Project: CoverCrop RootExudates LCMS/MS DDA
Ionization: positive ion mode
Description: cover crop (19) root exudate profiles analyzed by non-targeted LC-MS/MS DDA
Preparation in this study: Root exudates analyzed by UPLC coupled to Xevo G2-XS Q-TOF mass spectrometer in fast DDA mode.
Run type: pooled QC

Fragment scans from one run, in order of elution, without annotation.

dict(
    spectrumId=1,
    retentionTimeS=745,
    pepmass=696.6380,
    moz=[679.4344, 617.4841, 495.3049, 475.4485, 409.9396, 360.9312, 357.1540, 311.2955, 245.0788, 227.1116],
    i=[114, 77, 64, 83, 107, 95, 144, 999, 83, 86]
)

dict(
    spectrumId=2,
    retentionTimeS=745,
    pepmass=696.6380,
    moz=[696.6470, 679.4965, 543.2960, 433.0168, 393.2598, 312.3040, 311.3143, 311.3016, 311.2872, 287.1202],
    i=[999, 81, 168, 103, 134, 126, 174, 784, 275, 70]
)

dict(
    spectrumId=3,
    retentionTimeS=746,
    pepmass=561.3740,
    moz=[561.3679, 550.8065, 544.2592, 531.3620, 524.8549, 439.8099, 295.1173, 245.0863, 221.1536, 189.0119],
    i=[999, 298, 285, 311, 298, 518, 311, 324, 375, 272]
)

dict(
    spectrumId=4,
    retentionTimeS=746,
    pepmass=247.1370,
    moz=[232.1289, 148.0979, 148.0889, 125.0899, 125.0834, 124.0969, 124.0866, 110.0730, 108.0684, 107.0643],
    i=[20, 33, 150, 109, 30, 238, 999, 35, 22, 20]
)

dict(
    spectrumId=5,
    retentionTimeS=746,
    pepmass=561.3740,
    moz=[561.3668, 527.3100, 439.8081, 396.7776, 393.2118, 334.1362, 331.2973, 317.0350, 221.0510, 122.9222],
    i=[999, 392, 785, 378, 434, 364, 364, 406, 924, 336]
)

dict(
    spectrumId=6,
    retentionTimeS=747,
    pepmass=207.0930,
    moz=[173.1098, 165.1184, 161.1175, 149.0985, 148.0850, 124.0893, 103.0519, 83.0664, 83.0628, 83.0570],
    i=[87, 240, 106, 143, 474, 999, 77, 123, 302, 236]
)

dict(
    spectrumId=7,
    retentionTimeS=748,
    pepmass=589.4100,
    moz=[543.0913, 508.9330, 483.7318, 483.2349, 396.1158, 379.0259, 333.3362, 233.0399, 218.9205, 89.0599],
    i=[899, 899, 799, 799, 799, 766, 999, 932, 799, 733]
)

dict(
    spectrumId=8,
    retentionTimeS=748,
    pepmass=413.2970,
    moz=[299.1183, 279.1475, 251.1564, 245.0768, 243.1664, 201.0559, 198.9418, 179.0663, 168.9883, 80.9546],
    i=[422, 466, 622, 444, 733, 599, 466, 444, 533, 999]
)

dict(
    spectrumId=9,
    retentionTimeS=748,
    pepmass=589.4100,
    moz=[444.9564, 418.0347, 338.8626, 259.0898, 253.0915],
    i=[713, 685, 999, 656, 942]
)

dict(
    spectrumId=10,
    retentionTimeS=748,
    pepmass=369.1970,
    moz=[303.1560, 277.1815, 227.1715, 221.1282, 187.1120, 178.1039, 167.0692, 149.0880, 125.0200, 123.0422],
    i=[326, 347, 368, 410, 400, 999, 252, 357, 463, 242]
)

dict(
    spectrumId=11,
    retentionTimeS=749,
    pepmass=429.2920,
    moz=[411.0861, 343.2253, 278.1073, 250.0915, 246.9195, 245.1203, 229.0045, 180.0712, 163.1195, 135.0295],
    i=[430, 362, 534, 344, 999, 585, 344, 723, 689, 344]
)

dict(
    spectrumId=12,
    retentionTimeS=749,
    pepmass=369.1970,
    moz=[335.2278, 277.1852, 248.1823, 228.8779, 225.1084, 181.0941, 178.1307, 175.0323, 138.0597, 123.0401],
    i=[999, 622, 641, 641, 773, 697, 584, 546, 509, 528]
)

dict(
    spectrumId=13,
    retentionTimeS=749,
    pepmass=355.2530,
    moz=[315.2246, 315.1585, 291.1547, 257.1514, 254.8664, 222.1146, 201.0607, 177.0575, 164.8722, 151.0705],
    i=[369, 243, 459, 288, 999, 225, 297, 261, 306, 342]
)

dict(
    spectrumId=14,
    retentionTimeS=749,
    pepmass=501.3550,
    moz=[460.2226, 415.1524, 321.8601, 295.1776, 295.1642, 261.0718, 245.1164, 238.9772, 219.0228, 197.1212],
    i=[287, 275, 275, 999, 400, 375, 400, 637, 612, 262]
)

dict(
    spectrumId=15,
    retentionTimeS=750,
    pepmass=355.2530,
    moz=[315.1038, 295.1882, 265.0974, 254.8613, 233.1130, 195.1312, 180.0775, 150.0624, 136.0505, 90.9745],
    i=[677, 491, 508, 999, 474, 745, 609, 423, 440, 406]
)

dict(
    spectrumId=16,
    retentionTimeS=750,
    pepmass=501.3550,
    moz=[331.2308, 315.1924, 296.1825, 295.1750, 293.1208, 277.1742, 157.1038, 135.0782, 121.0615, 95.0858],
    i=[146, 231, 261, 999, 146, 176, 127, 127, 140, 115]
)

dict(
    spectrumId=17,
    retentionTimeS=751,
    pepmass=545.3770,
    moz=[545.3780, 485.3160, 424.1525, 385.1855, 381.3901, 377.7895, 370.7742, 346.8765, 343.9279, 300.9933],
    i=[999, 100, 268, 112, 84, 204, 164, 164, 80, 136]
)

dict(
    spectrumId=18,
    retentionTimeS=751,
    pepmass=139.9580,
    moz=[100.0838, 100.0749, 99.9670, 98.9833, 98.0581, 80.9734, 70.0605, 69.0305, 58.0265, 57.9371],
    i=[286, 999, 45, 125, 93, 253, 43, 65, 43, 54]
)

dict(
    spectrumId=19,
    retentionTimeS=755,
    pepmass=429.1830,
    moz=[411.1923, 389.2182, 388.2492, 317.1326, 317.0911, 288.1645, 210.1206, 204.9572, 186.9352, 184.9877],
    i=[210, 221, 103, 95, 999, 111, 107, 145, 88, 92]
)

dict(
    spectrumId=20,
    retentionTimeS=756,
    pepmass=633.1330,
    moz=[540.9508, 475.2475, 458.9224, 395.1274, 371.0795, 353.9604, 349.1962, 344.9972, 226.9518, 110.0573],
    i=[477, 999, 454, 409, 817, 409, 454, 454, 522, 568]
)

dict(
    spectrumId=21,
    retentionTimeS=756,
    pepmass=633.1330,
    moz=[598.5984, 523.7989, 441.9142, 381.7353, 358.7401, 356.2191, 347.2184, 319.2216, 290.9380, 246.8015],
    i=[387, 451, 451, 483, 387, 387, 999, 387, 387, 371]
)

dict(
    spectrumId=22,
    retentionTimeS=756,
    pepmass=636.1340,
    moz=[554.9602, 504.0831, 432.1894, 406.0008, 389.1711, 369.8434, 275.1193, 169.0597],
    i=[999, 264, 279, 646, 294, 456, 338, 573]
)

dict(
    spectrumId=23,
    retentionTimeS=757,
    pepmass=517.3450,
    moz=[459.0628, 433.3725, 397.1174, 364.1824, 262.0797, 259.0432, 239.1276, 186.9059, 150.0653, 149.0220],
    i=[536, 512, 536, 585, 658, 682, 707, 585, 999, 488]
)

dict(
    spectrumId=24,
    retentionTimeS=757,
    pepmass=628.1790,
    moz=[429.0917, 372.1064, 371.1164, 371.0969, 356.0730, 355.0703, 341.0170, 281.0505, 266.9945, 223.0655],
    i=[177, 106, 127, 295, 202, 999, 106, 195, 93, 223]
)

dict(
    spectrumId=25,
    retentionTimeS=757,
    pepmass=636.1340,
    moz=[619.4080, 608.3792, 569.4500, 554.9592, 470.9934, 468.9878, 424.9296, 394.8549, 393.9940, 373.7061],
    i=[999, 461, 500, 692, 519, 384, 384, 423, 480, 384]
)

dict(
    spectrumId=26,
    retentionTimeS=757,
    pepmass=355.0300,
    moz=[268.0175, 267.9958, 267.0078, 254.8778, 212.9834, 207.9641, 177.1301, 163.0852, 136.0837, 73.0443],
    i=[240, 342, 731, 573, 416, 222, 256, 999, 342, 698]
)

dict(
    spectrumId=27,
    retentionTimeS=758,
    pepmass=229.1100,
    moz=[199.1266, 189.1406, 187.1030, 172.0893, 148.0957, 148.0861, 147.0816, 131.0869, 131.0697, 130.9790],
    i=[119, 111, 80, 227, 242, 999, 78, 69, 122, 67]
)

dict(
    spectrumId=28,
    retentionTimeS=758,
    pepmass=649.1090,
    moz=[604.4686, 590.3790, 578.8448, 542.3868, 409.2735, 396.8089, 363.8845, 305.0604, 291.1613, 290.8279],
    i=[999, 755, 707, 999, 658, 633, 658, 755, 658, 901]
)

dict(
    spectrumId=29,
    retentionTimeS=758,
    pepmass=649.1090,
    moz=[631.3183, 575.3394, 566.9714, 538.0953, 418.7661, 417.2419, 397.9447, 337.0504, 263.0105, 218.9227],
    i=[627, 581, 999, 651, 604, 651, 697, 743, 558, 860]
)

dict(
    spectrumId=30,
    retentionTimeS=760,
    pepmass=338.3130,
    moz=[135.1168, 111.1173, 107.0855, 97.1085, 97.1017, 95.0852, 93.0691, 83.0869, 81.0708, 69.0694],
    i=[542, 402, 529, 565, 537, 827, 547, 992, 999, 533]
)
